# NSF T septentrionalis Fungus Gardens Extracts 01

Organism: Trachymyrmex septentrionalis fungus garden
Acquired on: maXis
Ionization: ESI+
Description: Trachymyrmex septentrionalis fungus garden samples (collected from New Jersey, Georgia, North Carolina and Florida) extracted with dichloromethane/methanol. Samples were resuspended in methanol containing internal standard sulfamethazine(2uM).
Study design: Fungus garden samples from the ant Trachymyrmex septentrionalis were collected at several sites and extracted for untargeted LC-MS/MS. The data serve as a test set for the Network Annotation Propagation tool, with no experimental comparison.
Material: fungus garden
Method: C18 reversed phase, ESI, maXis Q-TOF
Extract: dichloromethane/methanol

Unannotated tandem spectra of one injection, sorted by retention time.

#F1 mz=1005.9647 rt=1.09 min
277.0417:12 420.9628:14 454.4121:13 462.9981:14 537.9400:12 593.0084:10 695.0613:12 736.7291:10 785.1032:12 863.9565:12 922.0075:11 934.7444:13 943.9918:100 945.9968:23

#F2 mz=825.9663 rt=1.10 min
279.9655:5 301.1234:13 373.9240:5 456.9142:4 545.9710:8 546.8953:5 583.9097:6 642.0627:4 679.7900:6 693.9227:5 725.8719:5 822.0101:16 823.0357:7 825.9618:100

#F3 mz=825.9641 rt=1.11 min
269.9923:9 563.8760:6 601.5912:8 631.8851:5 642.9891:4 654.8029:4 669.9446:4 695.9634:7 702.8307:6 709.1921:4 756.3455:8 822.0092:10 823.0126:4 825.9677:100

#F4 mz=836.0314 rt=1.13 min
355.0790:14 400.0346:10 429.1346:14 436.0255:12 474.9698:11 569.1495:9 573.9647:13 664.7670:11 707.1385:10 785.9193:13 808.0062:100 808.1547:15 809.0161:17 836.0316:62

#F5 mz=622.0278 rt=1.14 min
221.0429:12 274.9167:16 331.9521:12 332.0840:12 367.9147:12 393.9791:14 415.9626:13 454.0646:20 469.1943:14 477.9882:29 539.9989:17 544.2435:14 564.3206:12 622.0264:100

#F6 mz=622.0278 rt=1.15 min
293.9886:6 351.9628:6 354.9573:7 362.9999:8 368.2221:7 373.1266:8 395.2603:6 453.1206:6 454.2631:9 467.0144:8 540.0038:15 541.0120:8 610.5331:8 622.0314:100

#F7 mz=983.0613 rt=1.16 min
366.1298:11 433.9036:13 444.8486:10 612.7098:11 633.0978:10 675.1331:13 753.0823:17 789.9747:15 840.7583:16 889.7609:11 921.9415:11 922.0098:100 923.0290:16 975.6591:16

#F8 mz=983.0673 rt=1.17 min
245.1507:10 260.1293:11 355.0685:8 457.0891:7 498.4826:15 522.1328:9 808.9759:8 840.6342:12 912.5815:9 922.0078:100 923.0413:26 924.0119:11 943.9913:14 944.0266:8

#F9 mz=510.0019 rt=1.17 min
209.1608:10 249.1548:100 250.1593:15 252.1122:10 317.1643:17 346.1585:36 367.0921:18 395.4722:15 400.9667:16 407.0945:7 423.9897:13 451.4765:11 454.9302:9 498.4925:11

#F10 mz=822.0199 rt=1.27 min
298.1294:21 413.1940:20 468.8512:20 477.4549:21 510.0323:18 517.9642:19 526.6581:22 529.1397:24 555.4639:15 561.9257:19 587.1448:24 638.0157:15 670.0396:25 822.0208:100

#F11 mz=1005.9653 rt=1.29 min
284.0901:13 482.8545:22 502.8741:13 580.8331:17 811.7662:15 857.7977:17 882.9668:14 922.0391:18 924.0670:15 943.9964:62 944.0521:44 944.9653:16 995.9293:14 1005.9676:100

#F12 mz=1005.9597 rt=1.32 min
283.1074:11 392.4495:10 414.8767:9 508.9422:11 676.6644:11 698.4207:15 767.2384:10 799.8147:13 848.3276:11 856.8279:12 889.6848:11 943.9943:52 944.9935:17 1005.9616:100

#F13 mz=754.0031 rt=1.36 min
196.0961:13 219.1094:13 374.8300:14 414.8146:19 431.0941:14 456.9800:13 461.0195:17 491.1578:15 499.8737:13 517.0782:16 565.9729:14 711.9537:100 711.9968:34 712.9586:20

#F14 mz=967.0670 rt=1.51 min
185.0409:21 284.1230:16 411.0040:15 424.4790:15 445.0438:16 471.9158:17 477.4501:17 496.7379:17 526.7778:15 647.6964:18 713.9426:15 736.9270:14 922.0066:100 923.0037:33

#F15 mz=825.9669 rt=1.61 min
350.9878:6 356.0264:6 430.9699:5 439.9251:6 455.8768:7 544.0368:4 547.8998:4 624.7220:6 648.4669:6 656.8660:3 661.8677:6 675.0486:3 822.0255:19 825.9650:100

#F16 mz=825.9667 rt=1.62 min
283.1041:18 453.8914:8 513.1182:7 533.0308:8 545.9609:9 547.2945:8 552.6368:7 556.5284:13 582.0189:7 637.0015:12 650.1534:7 659.1625:7 822.0120:14 825.9652:100

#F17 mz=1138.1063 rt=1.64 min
197.0889:14 197.1218:11 217.0979:64 218.0970:12 220.1232:11 627.6797:10 692.5152:11 724.1214:10 742.3823:10 772.0288:10 922.0027:100 923.0139:20 943.9922:75 945.0187:14

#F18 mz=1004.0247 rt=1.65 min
392.4834:23 440.9720:23 506.8827:21 510.4944:33 524.9456:28 575.8473:17 664.7216:18 682.8817:17 716.6818:15 830.7369:27 922.0104:57 922.1395:20 944.0091:100 944.9763:38

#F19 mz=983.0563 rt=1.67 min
359.8633:13 444.9847:12 616.7795:12 619.7662:11 621.1354:10 631.1618:14 649.9613:11 678.0710:11 698.7763:13 766.0521:10 922.0173:100 923.0068:21 924.0436:15 943.9889:33

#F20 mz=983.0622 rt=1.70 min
408.4759:12 480.4789:13 565.9044:10 653.9069:14 737.3105:14 772.8792:12 809.9835:11 881.9907:11 891.0887:13 893.1311:13 922.0104:100 922.1309:13 922.9985:33 943.9791:36

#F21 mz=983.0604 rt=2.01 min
410.4977:9 531.3912:9 663.1203:12 691.4963:8 692.0337:9 757.1286:11 771.4031:13 792.6727:7 814.1633:9 922.0135:100 922.9955:13 924.0320:8 943.9882:21 945.0009:11

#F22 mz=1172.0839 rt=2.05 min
251.0824:24 399.0625:9 409.0435:7 436.9258:8 526.8368:8 775.7261:7 796.7892:7 813.7915:7 921.9948:7 943.9971:100 945.0032:19 957.0151:8 998.8518:8 1163.9354:9

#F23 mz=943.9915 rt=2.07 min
210.2332:9 424.4843:6 442.4948:5 480.4790:6 507.4984:5 595.8384:6 651.5717:7 660.5102:6 684.5475:5 712.9401:5 717.5372:6 754.7302:5 840.7649:7 943.9901:100

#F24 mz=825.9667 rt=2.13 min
317.0580:10 343.0766:6 355.9063:6 428.8880:8 549.1206:7 560.9149:8 589.7880:7 604.1320:7 637.0522:7 648.9062:9 670.8744:9 822.0101:13 823.0114:8 825.9708:100

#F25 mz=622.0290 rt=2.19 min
278.1311:11 280.9114:15 312.0126:13 340.9408:13 393.9606:15 406.9094:16 415.9654:15 453.8768:16 525.0967:11 540.0040:63 549.1044:12 585.1796:17 620.2224:11 622.0284:100

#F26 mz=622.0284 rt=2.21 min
225.9907:10 273.1080:15 330.0330:9 365.0044:12 392.1468:9 434.2494:15 443.9399:9 446.8770:16 473.5509:13 505.9544:8 537.9941:9 540.0071:15 567.6542:13 622.0210:100

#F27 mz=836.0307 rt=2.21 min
188.0342:15 478.1918:11 536.2705:9 573.8361:12 584.0577:10 585.0513:16 590.2365:11 650.2916:11 683.0718:11 735.1070:9 744.9373:11 807.9987:100 808.9946:41 836.0272:41

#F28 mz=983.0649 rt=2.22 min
401.4506:16 472.8165:11 499.5579:15 503.0923:13 637.5410:10 738.8342:13 762.2628:10 780.7194:12 863.5914:15 920.8315:10 922.0166:100 923.0189:58 924.0197:10 943.9888:19

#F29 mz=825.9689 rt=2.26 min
188.0931:7 200.0570:8 215.0321:8 220.0776:9 242.0554:8 301.0746:7 303.9641:7 452.1645:11 526.8795:7 528.0549:7 542.0537:8 562.1390:6 822.0179:11 825.9662:100

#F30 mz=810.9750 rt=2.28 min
188.0887:100 200.0594:18 204.0847:27 218.0668:20 251.0876:29 282.1011:17 387.1569:15 405.1433:35 420.8982:16 421.1453:75 422.1462:47 584.2089:16 608.2258:83 609.2356:28

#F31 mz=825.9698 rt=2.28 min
188.0928:19 218.0704:8 242.0404:9 249.9594:10 421.1544:9 443.1461:10 458.0634:9 465.7528:9 509.1113:9 646.1819:13 648.2329:10 693.9492:9 822.0168:15 825.9650:100

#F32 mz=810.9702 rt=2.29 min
188.0915:71 200.0549:10 204.0846:12 218.0681:20 236.0725:7 387.1387:9 405.1436:11 421.1488:31 422.1501:18 423.1765:9 425.9161:8 608.2346:100 609.2286:7 610.2305:12

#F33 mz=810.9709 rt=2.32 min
188.0915:68 189.0964:8 204.0893:19 218.0650:44 387.1407:7 391.1660:7 405.1505:28 421.1454:56 422.1505:15 423.1562:17 424.1603:7 608.2305:100 609.2310:23 610.2366:9

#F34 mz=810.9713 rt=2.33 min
170.0797:6 188.0912:69 189.0975:13 204.0874:15 218.0648:19 219.0646:9 405.1506:40 421.1455:65 422.1458:24 423.1671:16 608.2295:100 609.2372:26 610.2344:6 795.3135:5

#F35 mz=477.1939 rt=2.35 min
197.1274:13 236.0682:9 237.1196:51 238.1331:13 263.0634:28 266.0100:13 266.0534:12 280.0402:13 281.0714:37 284.1360:14 292.1629:10 348.0697:8 378.1239:82 477.1982:100

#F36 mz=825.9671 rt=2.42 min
188.0960:9 203.1197:9 290.0309:8 301.9213:8 329.1099:9 340.1913:9 421.1514:12 422.1459:9 511.1191:10 586.0372:7 608.2300:8 697.5294:10 738.6822:7 825.9586:100

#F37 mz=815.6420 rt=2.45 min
188.0917:89 202.1052:61 204.0936:14 218.0654:49 387.1457:11 405.1458:24 421.1439:100 422.1458:21 423.1569:22 437.1847:9 608.2273:94 609.2297:19 622.2450:46 623.2367:13

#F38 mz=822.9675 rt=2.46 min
188.0902:100 202.1071:69 375.7352:21 421.1428:60 427.1414:33 443.1281:37 495.6758:24 566.3098:21 603.1223:21 608.2258:57 623.2414:35 630.2158:56 644.2281:47 805.7323:22

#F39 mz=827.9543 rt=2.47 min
202.1061:18 218.0672:35 301.0700:12 351.0674:14 421.1483:24 422.1506:15 432.1339:15 446.4690:12 591.3329:13 608.2181:24 646.1748:12 753.0483:13 825.9647:100 827.9667:35

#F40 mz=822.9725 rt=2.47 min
186.0791:71 188.0965:71 202.1078:100 405.1470:79 406.1631:62 406.1953:62 419.1582:79 421.1402:85 443.1232:68 588.0927:82 609.2574:60 622.2386:66 631.6493:61 648.2269:60

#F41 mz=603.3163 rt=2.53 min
197.1256:19 241.1200:13 244.1267:100 245.1268:23 261.1206:34 301.0696:13 302.0991:13 371.1339:18 401.2870:13 407.1930:16 471.0231:14 504.2442:20 506.2416:13 521.2563:13

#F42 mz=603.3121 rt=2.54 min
197.1284:25 217.1313:13 227.0960:9 230.1104:10 244.1288:100 253.1024:10 261.1289:25 309.9571:10 360.1898:10 371.0082:10 407.1894:18 477.0404:9 504.2371:24 510.0030:10

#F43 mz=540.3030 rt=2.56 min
195.1499:25 212.0184:18 215.1442:18 217.1210:21 223.1445:100 229.1267:22 244.1012:15 273.1736:16 301.0717:16 324.2026:16 328.1675:16 330.9714:17 424.4771:18 451.0998:17

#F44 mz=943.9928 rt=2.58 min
276.1124:8 322.7597:11 343.0692:9 393.0581:9 510.2082:8 582.7421:12 644.2341:9 662.0751:14 697.3021:8 702.5924:8 774.2531:9 895.2199:8 901.9974:10 943.9954:100

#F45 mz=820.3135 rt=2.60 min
184.0972:42 188.0919:49 202.1069:100 203.1076:13 204.0847:11 218.0631:23 236.0737:11 405.1545:29 419.1649:30 421.1454:42 437.1758:28 608.2301:38 622.2408:42 623.2453:26

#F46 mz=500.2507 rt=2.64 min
226.1484:12 229.1337:100 231.9974:10 256.1269:100 257.1373:11 302.1361:10 315.1760:12 320.0878:11 323.1421:11 353.1893:23 432.6590:13 441.1649:10 450.1423:10 454.9161:14

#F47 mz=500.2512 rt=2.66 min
217.1173:13 229.1317:61 256.1271:100 257.1290:17 258.1375:12 259.1031:10 297.1860:9 315.0039:10 320.9921:8 328.8611:9 336.1500:9 341.1771:9 353.1815:35 385.2403:11

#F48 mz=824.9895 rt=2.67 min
202.1086:90 218.0659:26 419.1695:23 421.1450:100 437.1821:20 563.2079:29 608.2355:41 609.2421:20 609.9068:20 622.2462:75 682.7928:22 711.1395:22 789.9825:22 822.0251:73

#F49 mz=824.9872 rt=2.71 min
184.0959:53 186.0755:14 188.0934:18 202.1065:60 204.0881:19 218.0662:23 219.0718:13 405.1424:19 419.1635:23 421.1466:66 608.2222:30 622.2444:100 623.2491:24 822.0168:17

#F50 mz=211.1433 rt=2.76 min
183.1471:71 184.1440:11 185.0675:10 194.1233:9 194.1822:8 195.0917:7 203.2393:3 209.1246:7 211.1411:100

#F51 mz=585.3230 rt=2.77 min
197.1294:25 226.1202:100 227.1279:20 232.1043:16 242.1435:16 325.1850:25 339.1981:30 355.1531:49 393.2570:17 438.2735:16 467.1470:16 472.2443:37 473.2477:22 486.2531:39

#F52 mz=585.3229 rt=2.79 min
198.1248:17 226.1178:100 227.1215:18 325.1855:23 339.2068:19 340.2013:10 355.1626:20 357.1790:9 371.1929:9 455.2102:9 469.2298:19 472.2465:19 486.2509:28 487.2591:13

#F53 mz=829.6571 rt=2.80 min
184.0943:43 202.1074:100 218.0653:21 236.0806:11 290.9946:9 401.1560:13 419.1693:20 421.1431:41 422.1397:9 437.1721:11 622.2449:71 623.2474:32 825.9666:20 827.9656:17

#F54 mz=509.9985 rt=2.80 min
197.1236:14 213.1232:100 214.1255:10 284.1243:13 298.9611:10 349.0391:12 368.9601:15 390.4766:10 406.0711:11 413.2453:10 415.2309:11 442.4814:22 451.4836:14 465.2371:11

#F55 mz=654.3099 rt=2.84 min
198.1253:17 226.1172:39 227.1227:24 258.1071:25 259.0898:16 276.1141:18 328.1128:13 356.1429:38 373.1754:100 374.1667:24 395.1853:12 396.2337:13 441.1710:12 454.0181:14

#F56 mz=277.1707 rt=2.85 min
181.1345:11 183.1479:40 184.1489:19 191.1403:8 194.1367:7 197.1242:20 211.1436:100 212.1442:9 227.1122:10 244.1327:18 245.1351:11 255.1237:11 258.2455:8 264.2070:9

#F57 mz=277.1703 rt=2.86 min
178.0213:13 179.1153:14 183.1464:32 184.1490:12 194.1385:22 195.1480:14 197.1307:11 211.1440:100 225.1226:10 227.0993:28 229.0733:11 244.0378:11 244.1326:19 265.2172:14

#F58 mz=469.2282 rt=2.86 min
181.0997:13 183.1480:17 195.0749:16 229.1532:100 230.1614:16 241.0821:26 255.0002:11 260.0330:9 260.1596:10 276.1584:10 303.1250:15 309.6708:12 415.1693:10 463.2253:11

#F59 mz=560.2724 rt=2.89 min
197.1284:21 209.0871:15 232.1060:13 245.1116:100 246.1144:26 247.0989:14 259.0591:13 307.1702:17 369.1060:15 396.1389:15 422.1750:13 462.2232:17 497.9853:19 522.2469:15

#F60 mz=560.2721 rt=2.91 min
210.0090:10 244.1601:9 245.1125:100 246.1317:13 260.9568:10 266.1492:10 312.1848:11 319.1031:9 329.1030:9 330.1094:10 351.9775:12 365.1100:10 370.0669:9 392.1780:22
